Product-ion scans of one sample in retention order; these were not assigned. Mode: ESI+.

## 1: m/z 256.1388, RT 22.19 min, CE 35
87.9447:67 96.9333:27 98.9612:34 102.0261:63 121.0655:62 123.9085:261 130.0216:387 131.0987:76 133.8298:25 136.1709:30 139.0205:41 155.0757:300 156.0213:158 168.0107:30 172.1075:30 179.0972:40 186.0908:85 194.1910:25 195.0634:38 196.1411:67 209.9605:176 212.0744:173 214.1162:154 214.9865:36 220.1178:92 220.8327:67 238.0581:999 238.8976:836

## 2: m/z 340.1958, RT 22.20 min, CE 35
108.9556:32 129.8594:56 132.0379:999 136.9557:23 144.8338:67 146.8513:36 162.9608:44 172.9607:23 177.9464:20 213.0445:88 217.0848:22 252.0631:70 280.8603:62 286.1923:29 287.2750:49 294.0039:106 295.0386:48 296.1254:111 297.1337:20 298.2091:176 299.0827:26 307.9824:80 309.8864:62 312.2737:312 316.8737:235 322.2978:468 323.1357:261

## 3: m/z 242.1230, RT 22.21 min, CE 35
84.0298:78 85.0250:40 102.0724:21 111.9872:41 120.8948:54 123.1661:50 124.0939:31 135.0382:77 140.1573:27 144.1445:51 146.1013:25 168.0289:33 183.1023:395 184.0405:39 189.1862:32 195.0953:90 196.1415:559 196.9753:119 197.9882:49 200.9798:251 206.1501:91 209.9417:57 212.9668:40 214.0388:285 215.1835:58 223.8640:999 224.8876:234 227.1125:25

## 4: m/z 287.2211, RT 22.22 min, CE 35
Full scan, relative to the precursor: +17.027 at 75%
95.9631:37 125.0251:138 144.9786:70 149.1607:47 155.1384:50 161.0100:119 162.8696:97 174.9082:228 186.9433:56 189.0931:87 196.9496:74 199.0990:146 202.9891:722 206.1466:57 209.1712:37 219.9706:124 222.9968:200 224.9158:259 226.0370:81 227.1755:67 231.1822:153 241.1150:301 243.2153:75 245.8333:266 259.0827:263 263.9713:210 268.3257:763 269.1917:999

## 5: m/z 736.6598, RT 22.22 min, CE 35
545.0333:720 591.1144:447 717.9114:999

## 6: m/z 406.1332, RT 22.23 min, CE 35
135.9707:55 139.9005:37 145.0360:33 180.1202:51 181.0601:225 182.0501:66 226.8889:999 243.9978:134 256.3143:32 258.1254:42 263.9313:32 274.0482:40 276.8035:28 289.1396:45 300.0737:31 330.9020:41 360.0211:112 361.0600:112 376.2442:45 386.0175:63 387.8142:106

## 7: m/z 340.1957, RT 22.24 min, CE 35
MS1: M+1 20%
129.8752:51 132.1040:999 145.0861:76 163.0392:164 174.9745:40 177.9030:21 189.0927:36 200.1910:24 208.8314:37 210.9568:80 213.1046:121 225.0854:20 228.1306:46 235.9448:436 253.9721:49 277.1645:34 280.9413:70 294.0690:228 295.2437:41 312.3423:151 316.9745:150 322.1187:194 322.9349:133 325.0879:55

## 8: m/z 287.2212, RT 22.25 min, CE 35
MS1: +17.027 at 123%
90.9454:51 93.9205:35 158.8868:53 161.0915:58 175.0596:96 179.0360:35 185.0805:58 186.7929:65 190.2442:89 190.9635:62 194.8531:52 200.9717:48 202.2224:87 203.1318:332 217.0671:63 223.0027:169 225.0194:497 227.0111:115 235.0860:70 240.8823:157 245.2140:150 249.0236:50 251.1877:93 259.0138:158 269.1930:999 270.0688:77 270.9208:37 278.0721:41

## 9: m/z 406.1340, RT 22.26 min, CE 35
179.9576:48 181.1014:268 182.1479:51 226.9589:999 245.8863:36 258.1579:32 275.1569:50 277.0097:20 283.8498:37 287.1503:40 317.2568:45 337.0233:20 338.6511:36 360.0401:99 361.0674:34 361.9143:49 363.1306:25 370.2210:29 387.6608:74 396.8677:33

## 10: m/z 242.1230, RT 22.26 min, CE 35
71.0345:27 84.9843:32 95.0443:27 97.1175:30 108.9529:50 118.9361:37 121.0863:33 128.0274:69 129.8971:31 164.1873:42 172.9030:71 180.0996:20 183.0381:390 185.0429:41 186.0671:56 196.1121:413 197.0971:142 198.1558:46 198.9298:34 200.2328:52 201.0048:192 207.1318:36 214.1366:87 223.9730:999 224.9625:205 227.0061:47

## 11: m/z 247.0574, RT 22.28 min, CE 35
99.8952:50 119.0414:39 120.8724:106 123.0274:31 133.9307:254 144.1486:49 146.1394:26 149.1079:24 150.0879:28 159.0294:37 163.0770:34 169.9292:24 172.1542:50 173.1714:26 186.9194:38 189.0175:98 191.0566:46 193.0313:48 196.8421:50 199.1626:53 200.9099:242 203.0926:69 205.1631:162 206.0427:24 215.1139:57 229.0064:999 230.1183:54 231.9458:175

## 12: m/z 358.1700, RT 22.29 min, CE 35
117.0114:23 130.0653:23 131.9025:57 133.1328:36 148.0879:130 150.1308:38 160.0881:108 178.0698:999 195.9942:969 226.9741:29 258.7098:24 294.6895:87 298.1726:184 312.0986:84 313.0972:21 314.2783:43 339.0265:27 340.3105:675 341.2487:35 349.2176:25

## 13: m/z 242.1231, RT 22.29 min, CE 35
83.0662:49 84.0035:92 85.0361:57 108.8632:59 123.8736:25 126.1029:48 128.1329:67 129.1147:65 144.0145:37 150.1669:34 158.0580:51 165.0914:29 168.1144:62 174.1149:30 180.1372:61 183.0761:375 185.1955:35 186.0641:87 196.0342:293 197.0877:155 197.7650:73 200.8382:328 206.0295:141 210.2399:39 211.9768:46 214.0406:152 224.0132:999 225.0679:209

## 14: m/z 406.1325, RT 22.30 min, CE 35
180.0915:32 181.0599:208 198.1959:27 226.8731:999 227.7995:26 244.0449:20 253.8847:49 258.2013:51 262.0224:44 273.9368:37 277.3029:66 281.3334:34 330.1510:50 331.2158:23 343.8451:29 359.9391:341 361.0882:76 362.0043:46 364.4300:22 376.0956:29 378.0706:23 388.1986:134

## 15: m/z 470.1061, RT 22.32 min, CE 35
275.9798:73 321.9825:28 335.8774:36 360.0448:32 378.0646:153 423.9301:999

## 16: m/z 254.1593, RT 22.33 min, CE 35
115.9217:21 130.0054:52 140.0413:42 149.9287:77 151.0197:92 152.1934:53 154.1323:37 155.9211:22 157.9638:21 163.1552:26 164.1193:28 182.9437:34 192.9659:25 194.8392:26 197.7899:96 200.1761:47 206.1513:142 209.1095:55 210.0992:375 212.0300:57 212.9220:98 218.8046:697 226.2480:124 235.9832:999 236.9518:798 239.2828:33 244.8785:40

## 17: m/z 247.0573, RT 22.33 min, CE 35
120.9171:50 134.0001:118 139.0299:39 155.1344:24 156.1695:24 161.0770:29 171.8211:22 175.1024:24 178.8735:33 185.0702:27 199.2339:31 200.9632:186 203.0031:107 205.1637:149 205.8848:185 216.9639:82 218.9656:70 223.8792:23 229.0690:999 229.9614:53 232.1174:184

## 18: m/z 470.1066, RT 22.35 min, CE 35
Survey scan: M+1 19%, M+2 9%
276.0107:73 322.0454:27 335.9270:52 360.1628:44 378.1453:201 423.9992:999

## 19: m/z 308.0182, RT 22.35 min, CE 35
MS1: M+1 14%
130.0134:870 143.9585:26 159.9409:95 162.0287:203 163.9996:44 176.0334:53 177.8641:38 179.0212:888 197.9450:516 201.9641:64 205.9335:999 215.8941:32 219.9334:21 225.9717:58 233.0562:150 243.2130:134 243.8700:740 245.1379:23 261.8179:953 271.7238:62 280.0978:21 289.2645:50 290.1107:154 291.1550:30 298.7395:136 300.2329:24

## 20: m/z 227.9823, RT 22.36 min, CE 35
122.0162:21 163.1562:30 164.0321:35 165.9084:43 168.9802:91 175.0303:50 181.0300:34 182.0620:155 183.0755:21 184.0622:243 185.0785:23 186.9100:240 196.0943:117 199.8939:46 204.9880:999 209.0783:183 210.0276:515 211.0479:117 219.0650:26

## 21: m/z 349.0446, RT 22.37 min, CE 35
122.9943:64 126.9493:74 132.0209:54 155.1093:49 159.1310:63 167.9818:106 185.9034:381 187.0436:168 202.2196:77 203.1665:104 216.1786:50 226.9391:152 228.1450:101 246.9646:95 266.2452:49 275.2718:221 287.2248:140 289.9042:160 302.2051:177 303.1983:375 304.2202:94 305.0560:179 312.9589:138 317.0646:72 319.1191:91 321.0852:91 329.9225:130 331.2156:999

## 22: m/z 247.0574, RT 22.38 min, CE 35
84.0243:41 101.1293:38 113.9854:61 118.9636:76 120.9314:71 126.0984:41 127.1302:43 129.0988:45 132.0842:68 133.0139:43 134.0478:293 147.1291:59 156.0428:53 163.0767:117 177.1635:37 185.0509:63 186.1399:50 189.1583:38 201.0972:140 202.0344:39 205.0683:132 205.8177:85 210.7581:90 215.2668:78 217.0902:42 219.2238:133 229.2300:999 232.1244:384

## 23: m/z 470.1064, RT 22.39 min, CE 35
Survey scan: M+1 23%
275.9296:108 322.0993:22 335.8199:41 360.1276:39 378.0633:157 387.9140:31 424.0810:999

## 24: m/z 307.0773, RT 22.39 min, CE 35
130.0016:980 131.0268:21 143.9897:32 159.9224:39 162.0403:239 164.0078:32 176.1554:45 179.0556:999 198.0060:265 202.0929:31 205.8884:509 215.8908:39 225.9222:36 233.0204:150 243.1403:125 243.7797:559 245.1101:45 247.3109:25 261.9645:476 269.7365:42 277.2120:21 279.9648:43 289.0504:50 290.1219:122 300.2208:39

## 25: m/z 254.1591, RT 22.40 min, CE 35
122.8564:36 124.0265:38 132.0234:32 150.0532:95 151.0411:266 151.8779:60 154.0455:24 162.9373:96 171.1408:32 178.2160:45 180.1413:49 184.0885:25 193.7775:26 196.2012:41 206.1543:158 207.9873:48 209.9718:490 210.9182:27 212.0066:45 213.0167:25 219.0819:548 221.9776:32 226.1045:31 231.2302:25 234.9912:58 236.0161:863 236.9207:999

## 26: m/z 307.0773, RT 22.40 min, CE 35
129.9807:999 130.9762:49 160.9508:45 161.9532:51 164.1543:32 170.0487:54 179.0140:132 179.9856:60 187.0103:24 188.0827:82 198.0455:23 198.9326:95 203.0013:296 205.8031:33 206.9901:80 216.9521:95 220.9442:256 231.0050:35 233.0233:49 234.0787:24 243.7993:131 244.7873:351 262.9139:909 276.7697:150 280.7617:57 290.2705:33 291.0378:169 299.8325:437

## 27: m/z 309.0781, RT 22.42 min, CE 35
129.9029:999 130.9920:59 161.9950:44 164.0900:37 170.1039:43 174.9723:29 179.0056:222 179.9549:50 187.1853:34 188.1119:61 199.0998:71 203.0218:278 205.9428:29 206.8846:24 215.0302:23 217.0362:69 220.9850:227 228.1554:48 231.1060:38 233.0271:60 243.7212:105 245.1795:114 262.8976:736 270.7202:178 276.7323:216 280.7381:29 290.1444:49 290.9999:185

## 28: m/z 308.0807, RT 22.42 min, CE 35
115.9398:21 129.9330:999 159.9217:49 161.9273:226 179.0499:865 197.9641:263 201.9309:32 205.8082:434 215.9597:22 220.1182:42 225.9593:32 233.0211:144 243.0500:102 243.7671:482 244.9954:57 261.8518:481 269.8010:25 271.9958:58 275.7776:74 279.7010:29 289.2288:59 290.0956:164 291.1433:34

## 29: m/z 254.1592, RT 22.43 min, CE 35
116.0714:21 149.0074:34 149.9310:55 151.0638:279 152.0962:84 174.8951:21 175.9970:55 188.2098:33 206.1194:73 207.9133:93 210.1968:194 212.2436:61 212.9021:78 218.1833:273 218.8947:542 225.8607:34 227.1857:22 236.0276:779 236.9515:999 238.9232:27

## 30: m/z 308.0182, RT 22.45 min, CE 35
129.9914:917 143.9763:22 159.9979:72 162.0194:150 164.0660:25 176.1149:21 178.1094:46 179.0657:619 185.9392:21 197.9414:581 201.8940:48 205.9126:999 215.8109:57 219.9426:35 225.9420:64 233.1105:117 243.8270:922 245.1026:22 261.8326:975 269.8221:56 271.9019:67 279.8913:29 289.1243:37 290.0112:173 298.7363:227

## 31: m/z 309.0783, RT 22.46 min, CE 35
130.0119:999 130.9803:58 161.9648:35 163.9474:48 170.0851:31 178.9573:204 179.9954:46 188.0882:61 198.2188:30 199.0768:104 203.0231:231 206.0051:52 206.8981:91 217.0304:52 220.8541:189 228.0959:22 231.0795:33 233.1133:62 263.0467:705 267.7287:32 270.7819:112 276.8431:243 280.7788:60 290.3190:34 291.1270:172 299.8420:454 301.2522:27

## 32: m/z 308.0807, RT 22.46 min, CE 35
129.9850:793 131.0031:20 159.9681:119 162.0044:166 164.0438:24 178.9359:594 185.9395:23 197.9210:520 201.9506:65 205.8019:999 215.8392:50 220.0625:26 225.9868:57 233.1245:85 243.2422:196 243.8824:878 245.0651:22 261.8907:952 271.9055:66 279.7229:40 289.8805:177 298.8749:203 300.2949:30

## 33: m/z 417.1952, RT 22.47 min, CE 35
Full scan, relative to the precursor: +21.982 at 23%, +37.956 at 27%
133.0585:180 169.0198:999 199.2031:336 209.1870:123 225.0408:407 245.1508:157 266.8522:180 270.8193:237 282.2979:109 296.7922:165 300.1201:165 312.7193:816 325.0126:251 331.8226:213 335.1113:279 342.1691:541 356.9415:545 360.9410:152 363.7918:278 371.0564:861 387.2309:393 399.2975:755 400.2397:518 405.2676:605

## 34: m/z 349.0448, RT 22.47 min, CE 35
131.8556:140 137.1381:82 145.0638:61 162.8286:79 168.1160:184 184.8659:65 195.0810:54 208.7708:90 226.9507:211 227.8819:130 228.8052:141 230.2308:112 232.0109:57 247.1459:195 259.1307:97 274.8939:130 277.0127:65 278.9707:80 283.0295:169 290.0948:179 291.1788:119 292.1996:75 293.3088:58 303.1829:234 305.1176:133 308.2354:116 319.1565:50 331.1758:999

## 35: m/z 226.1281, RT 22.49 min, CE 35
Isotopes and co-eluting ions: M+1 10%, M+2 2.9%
144.9493:68 162.9480:999 180.1271:178 181.0251:26 185.0656:31 197.0296:24

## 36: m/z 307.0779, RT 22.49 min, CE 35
130.0005:999 131.9581:71 145.0204:41 163.0664:21 163.9404:56 176.0269:142 176.9706:37 196.0447:23 196.9915:23 199.0016:32 201.1213:51 208.8322:103 218.9048:71 231.0564:57 242.7565:292 247.2699:40 260.3157:129 261.0572:430 265.2397:40 265.9917:63 271.1320:66 274.2744:31 279.0844:31 288.0063:47 289.0978:380 289.9686:37 299.2332:94

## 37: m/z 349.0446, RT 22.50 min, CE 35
180.1639:137 187.1392:109 228.0900:211 245.2573:73 246.9139:138 257.1406:42 271.0813:53 272.1423:94 273.0259:47 282.1357:49 285.0601:77 300.9493:97 301.9532:251 303.0312:462 303.9932:40 304.8933:194 307.1139:66 308.0357:161 313.1841:212 313.8528:89 317.1008:48 324.1417:40 326.0211:43 330.1057:156 331.0692:999 334.6973:99 339.8684:115 340.7020:64

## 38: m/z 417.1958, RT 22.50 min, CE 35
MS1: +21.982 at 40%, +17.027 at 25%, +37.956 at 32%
123.0392:68 131.9563:88 135.0637:56 165.1293:103 168.9894:414 187.1429:44 254.9577:105 267.1725:133 268.3086:93 282.7849:129 295.2201:36 297.1334:93 329.1741:148 339.9992:48 346.0875:109 357.8429:56 364.3177:56 371.2674:76 375.8937:60 381.1833:226 382.8682:89 388.9816:48 394.0704:118 399.0286:999

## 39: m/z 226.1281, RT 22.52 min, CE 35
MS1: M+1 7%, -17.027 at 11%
162.8427:108 179.9762:26 208.9967:999

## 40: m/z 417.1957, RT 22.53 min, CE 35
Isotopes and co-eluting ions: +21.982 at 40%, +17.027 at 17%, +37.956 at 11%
122.8787:238 169.1027:999 210.8261:41 226.9804:77 254.8988:304 269.2351:138 275.0308:173 307.1792:135 310.0999:92 313.0746:81 327.1062:99 328.2144:87 330.6823:118 342.2318:38 370.3917:50 371.2074:172 373.1552:41 380.0302:45 399.0314:493 400.1498:254

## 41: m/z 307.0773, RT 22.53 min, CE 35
129.9526:999 131.0447:40 132.0925:117 159.0225:29 162.9290:40 164.0379:90 175.0171:29 176.1020:237 190.1817:24 200.9712:72 219.0660:76 228.8419:23 231.0931:40 246.8522:82 251.2495:35 258.9915:20 260.9579:628 266.1229:27 269.7431:244 271.0842:95 279.0173:26 288.0811:58 289.0650:288 290.0193:33 297.3330:22 299.1856:34

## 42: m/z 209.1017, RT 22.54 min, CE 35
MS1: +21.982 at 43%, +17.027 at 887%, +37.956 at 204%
67.0144:32 102.8749:45 121.1504:47 123.0517:33 124.0201:21 125.0577:25 128.8823:25 132.9527:37 135.0929:93 136.9155:65 138.0906:22 139.1077:47 149.0116:97 150.8936:172 153.1367:69 163.0613:529 164.0372:21 165.1345:105 167.0220:160 167.9880:104 173.1862:126 179.1988:30 181.0051:342 190.9653:999 192.0811:154 193.0758:160 194.0447:249 199.9084:53

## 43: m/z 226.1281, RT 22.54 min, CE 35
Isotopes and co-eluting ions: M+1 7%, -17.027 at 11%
86.9115:35 120.9836:73 122.9401:39 162.9078:47 166.8580:24 169.1110:38 180.9778:415 191.1296:44 208.9073:999 209.8314:365

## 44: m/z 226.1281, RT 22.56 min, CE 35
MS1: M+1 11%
162.9047:87 208.7748:999

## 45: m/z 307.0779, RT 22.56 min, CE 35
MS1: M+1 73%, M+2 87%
130.0347:999 132.0296:116 144.8342:24 164.0672:120 176.0203:310 186.1000:26 195.0497:22 200.9607:108 208.8905:144 218.9409:101 231.0546:48 232.9832:28 234.2487:23 242.7224:434 246.8245:64 260.9733:661 266.2347:32 267.1014:32 278.6995:50 287.9597:83 288.9856:441 290.0305:33 297.2262:21 299.2893:43

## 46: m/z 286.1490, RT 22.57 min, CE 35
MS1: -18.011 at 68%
107.0512:109 123.1645:89 124.0030:237 137.0813:24 141.9753:36 147.0981:52 147.9745:23 155.1181:25 167.1628:21 169.2136:55 189.0871:25 197.1358:80 197.9820:45 200.9561:28 204.9829:29 207.9841:37 211.1082:62 214.1218:48 214.9478:61 224.9739:70 240.1973:81 244.1885:27 257.2963:86 258.0742:32 267.2491:78 268.2866:902 269.1804:999 270.9429:55

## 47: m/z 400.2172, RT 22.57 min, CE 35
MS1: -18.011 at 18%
132.0543:999 136.0475:48 268.9948:60 364.9166:26 382.1258:45

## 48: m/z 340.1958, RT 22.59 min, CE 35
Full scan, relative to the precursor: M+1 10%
127.0051:100 131.9544:597 144.9348:176 162.9588:182 235.9394:999 249.1459:24 284.3104:21 293.7784:62 294.9231:31 296.0314:81 298.2568:42 305.0501:23 312.3576:50 316.9559:303 322.1667:117 323.1974:58 331.0508:43 331.6860:38

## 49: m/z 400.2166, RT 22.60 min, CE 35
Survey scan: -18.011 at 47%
132.0034:999 136.1123:22 268.9973:55 355.1548:36 383.1001:29

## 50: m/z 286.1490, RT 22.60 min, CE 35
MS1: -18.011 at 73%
106.9468:370 123.8588:432 144.9950:39 147.1480:42 164.9532:34 169.9888:55 171.0044:51 174.7959:47 185.0724:58 189.1572:93 196.0382:35 202.0559:38 224.0652:52 225.1092:107 226.2276:117 229.7760:30 240.2919:40 243.1516:120 245.1604:71 249.9258:33 251.0651:55 253.9949:78 258.2039:52 268.3313:999 268.9572:791 270.0339:30 271.0143:45 280.6881:35

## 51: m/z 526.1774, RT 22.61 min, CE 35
236.1418:245 300.1361:162 324.1625:313 334.7408:259 345.3191:143 361.2820:160 363.8317:670 377.7927:561 393.6638:176 397.0916:614 403.2348:179 404.2253:176 407.1614:226 414.9107:292 421.7723:357 425.7062:191 427.9418:601 434.1721:209 467.5610:687 489.9732:999 496.1310:259 508.2333:839 508.8731:338

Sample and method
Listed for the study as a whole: Petroselinum crispum, blank sample
Instrument: LTQ-FT (Thermo Fisher Scientific)
This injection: treatment: greenhouse grown, 34S labeled; tissue: shoot; cultivar: Paramount
Title: LC-MS analysis of parsley
